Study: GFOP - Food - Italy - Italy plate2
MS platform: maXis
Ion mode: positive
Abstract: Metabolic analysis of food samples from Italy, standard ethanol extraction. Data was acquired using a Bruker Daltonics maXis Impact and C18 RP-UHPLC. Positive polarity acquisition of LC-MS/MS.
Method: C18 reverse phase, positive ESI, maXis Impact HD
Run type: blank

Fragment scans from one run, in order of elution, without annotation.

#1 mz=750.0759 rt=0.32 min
{(129.052, 100%) (384.024, 4%) (622.030, 17%) (644.017, 8%)}

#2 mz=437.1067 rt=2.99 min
{(108.046, 8%) (124.086, 36%) (156.012, 17%) (180.043, 4%) (186.032, 8%) (198.055, 7%) (204.045, 46%) (213.112, 5%) (279.091, 58%) (280.090, 7%) (281.087, 6%) (298.068, 7%) (317.036, 12%) (318.039, 5%) (335.050, 34%) (336.057, 7%) (337.050, 4%) (353.062, 24%) (354.064, 5%) (371.068, 100%) (372.071, 13%) (373.065, 6%)}

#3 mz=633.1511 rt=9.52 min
{(223.063, 7%) (224.067, 3%) (225.044, 4%) (225.065, 5%) (285.011, 6%) (286.009, 3%) (287.004, 6%) (299.065, 4%) (300.063, 6%) (301.062, 7%) (355.069, 6%) (356.070, 8%) (357.068, 12%) (359.062, 2%) (361.031, 4%) (371.106, 3%) (372.102, 3%) (373.104, 3%) (431.084, 3%) (633.150, 100%)}

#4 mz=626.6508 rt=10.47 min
{(190.901, 15%) (284.811, 7%) (331.958, 5%) (415.976, 5%) (456.990, 9%) (477.994, 6%) (479.005, 7%) (541.010, 18%) (542.016, 9%) (559.020, 7%) (622.028, 5%) (622.053, 6%) (623.032, 100%) (624.035, 98%) (625.036, 17%)}

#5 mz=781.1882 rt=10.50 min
{(86.100, 5%) (146.982, 7%) (184.074, 100%) (223.068, 6%) (225.044, 6%) (284.820, 4%) (285.015, 4%) (299.062, 9%) (300.060, 6%) (301.063, 8%) (355.067, 8%) (356.071, 9%) (357.069, 8%) (358.065, 4%) (360.028, 4%) (373.108, 7%) (724.495, 4%) (781.188, 93%)}

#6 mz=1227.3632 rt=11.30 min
{(307.264, 13%) (308.266, 4%) (309.279, 43%) (310.283, 9%) (1224.364, 3%) (1224.882, 4%) (1225.339, 3%) (1227.361, 100%)}

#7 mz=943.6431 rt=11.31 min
{(309.278, 53%) (310.281, 11%) (939.756, 8%) (943.645, 100%)}

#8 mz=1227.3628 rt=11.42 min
{(307.262, 9%) (308.267, 4%) (309.279, 33%) (310.285, 8%) (1224.886, 3%) (1225.395, 2%) (1225.855, 3%) (1227.362, 100%)}

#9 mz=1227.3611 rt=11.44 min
{(265.258, 4%) (307.264, 7%) (309.280, 29%) (310.287, 6%) (1224.887, 2%) (1227.362, 100%)}

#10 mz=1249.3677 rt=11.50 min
{(307.267, 4%) (309.277, 24%) (310.285, 4%) (1246.908, 3%) (1247.371, 4%) (1249.374, 100%)}

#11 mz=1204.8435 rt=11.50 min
{(265.254, 5%) (283.267, 7%) (307.263, 9%) (309.278, 40%) (310.285, 7%) (1200.841, 6%) (1201.349, 20%) (1201.863, 10%) (1202.353, 11%) (1203.325, 5%) (1204.843, 100%)}

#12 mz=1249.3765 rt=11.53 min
{(307.265, 3%) (309.278, 22%) (310.285, 7%) (944.299, 3%) (1246.906, 5%) (1247.389, 3%) (1249.376, 100%)}

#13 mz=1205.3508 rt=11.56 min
{(247.246, 3%) (283.266, 3%) (307.265, 8%) (309.281, 39%) (310.283, 4%) (1201.337, 6%) (1201.839, 11%) (1202.348, 6%) (1202.853, 7%) (1203.346, 4%) (1205.349, 100%)}

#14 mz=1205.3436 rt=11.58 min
{(265.254, 3%) (307.265, 13%) (308.265, 4%) (309.279, 24%) (310.279, 6%) (1201.346, 7%) (1201.854, 6%) (1202.363, 7%) (1203.342, 3%) (1205.350, 100%)}

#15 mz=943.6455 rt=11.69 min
{(151.149, 6%) (309.277, 22%) (310.285, 10%) (941.317, 5%) (943.646, 100%)}

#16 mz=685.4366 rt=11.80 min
{(685.437, 100%)}

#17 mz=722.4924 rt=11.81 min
{(439.206, 3%) (495.266, 10%) (496.270, 3%) (551.329, 11%) (552.337, 4%) (607.393, 13%) (608.395, 5%) (663.458, 11%) (664.456, 3%) (685.436, 100%) (686.440, 23%)}

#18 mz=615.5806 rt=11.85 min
{(613.420, 3%) (615.581, 100%)}

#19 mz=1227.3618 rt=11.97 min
{(307.263, 2%) (309.279, 13%) (310.281, 3%) (1224.360, 2%) (1224.927, 1%) (1225.377, 2%) (1227.362, 100%)}

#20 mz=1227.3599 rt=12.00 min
{(307.262, 4%) (309.280, 12%) (310.284, 4%) (1224.377, 1%) (1224.884, 3%) (1225.378, 3%) (1227.360, 100%)}

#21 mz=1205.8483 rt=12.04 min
{(307.262, 6%) (309.279, 16%) (310.279, 4%) (1201.847, 7%) (1202.348, 5%) (1202.854, 5%) (1203.351, 3%) (1205.849, 100%)}

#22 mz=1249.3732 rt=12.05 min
{(307.266, 3%) (309.278, 8%) (310.287, 3%) (1247.381, 2%) (1249.376, 100%)}

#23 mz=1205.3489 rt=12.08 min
{(283.262, 1%) (309.278, 14%) (310.284, 2%) (569.411, 1%) (1201.356, 4%) (1201.849, 8%) (1202.358, 5%) (1202.846, 3%) (1203.361, 2%) (1205.348, 100%)}

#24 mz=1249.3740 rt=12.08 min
{(307.261, 2%) (309.277, 16%) (310.278, 4%) (311.289, 2%) (1213.846, 2%) (1247.377, 2%) (1249.376, 100%)}

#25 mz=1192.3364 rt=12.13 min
{(307.263, 5%) (309.280, 20%) (1192.345, 100%)}

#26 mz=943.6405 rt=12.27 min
{(309.279, 17%) (789.542, 3%) (920.631, 4%) (943.644, 100%)}

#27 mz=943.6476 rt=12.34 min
{(309.281, 21%) (310.283, 5%) (920.624, 4%) (943.647, 100%)}

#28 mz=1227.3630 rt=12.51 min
{(307.264, 1%) (309.280, 10%) (310.282, 2%) (1192.339, 1%) (1224.877, 2%) (1225.370, 1%) (1227.362, 100%)}

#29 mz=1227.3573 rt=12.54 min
{(307.265, 2%) (309.280, 11%) (310.276, 1%) (1224.374, 1%) (1224.891, 1%) (1225.358, 1%) (1227.361, 100%)}

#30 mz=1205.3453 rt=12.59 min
{(307.266, 2%) (309.280, 10%) (310.282, 2%) (1200.849, 1%) (1201.330, 2%) (1201.850, 3%) (1202.340, 2%) (1202.861, 2%) (1203.353, 2%) (1205.350, 100%)}

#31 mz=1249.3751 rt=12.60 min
{(307.263, 2%) (309.279, 11%) (310.283, 3%) (1205.857, 2%) (1214.336, 2%) (1246.922, 2%) (1249.376, 100%)}

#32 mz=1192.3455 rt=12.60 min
{(283.265, 4%) (309.281, 11%) (1192.344, 100%)}

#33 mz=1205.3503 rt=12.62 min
{(307.262, 2%) (309.279, 7%) (310.284, 1%) (1201.341, 3%) (1201.825, 3%) (1202.360, 3%) (1202.861, 2%) (1205.348, 100%)}

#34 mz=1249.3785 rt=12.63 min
{(307.263, 2%) (309.280, 10%) (310.289, 1%) (1246.402, 1%) (1246.880, 2%) (1247.394, 2%) (1249.376, 100%)}

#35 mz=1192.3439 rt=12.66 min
{(283.264, 5%) (307.272, 3%) (309.280, 6%) (310.287, 4%) (1192.344, 100%)}

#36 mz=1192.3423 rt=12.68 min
{(309.282, 15%) (1192.341, 100%)}

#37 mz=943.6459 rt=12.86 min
{(309.280, 13%) (310.286, 2%) (943.643, 100%)}

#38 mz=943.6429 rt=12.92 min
{(309.279, 20%) (310.287, 3%) (943.647, 100%)}

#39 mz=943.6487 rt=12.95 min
{(309.281, 19%) (897.275, 3%) (943.647, 100%)}

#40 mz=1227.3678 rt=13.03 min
{(307.266, 3%) (309.280, 10%) (310.282, 3%) (1224.888, 2%) (1227.359, 100%)}

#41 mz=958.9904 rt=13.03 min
{(309.280, 17%) (958.992, 100%)}

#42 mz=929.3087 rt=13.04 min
{(309.278, 13%) (795.651, 6%) (925.780, 5%) (926.298, 10%) (926.777, 5%) (926.972, 10%) (929.305, 100%)}

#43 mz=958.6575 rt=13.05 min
{(309.278, 15%) (958.658, 100%)}

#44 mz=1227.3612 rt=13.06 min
{(309.281, 9%) (1227.363, 100%)}
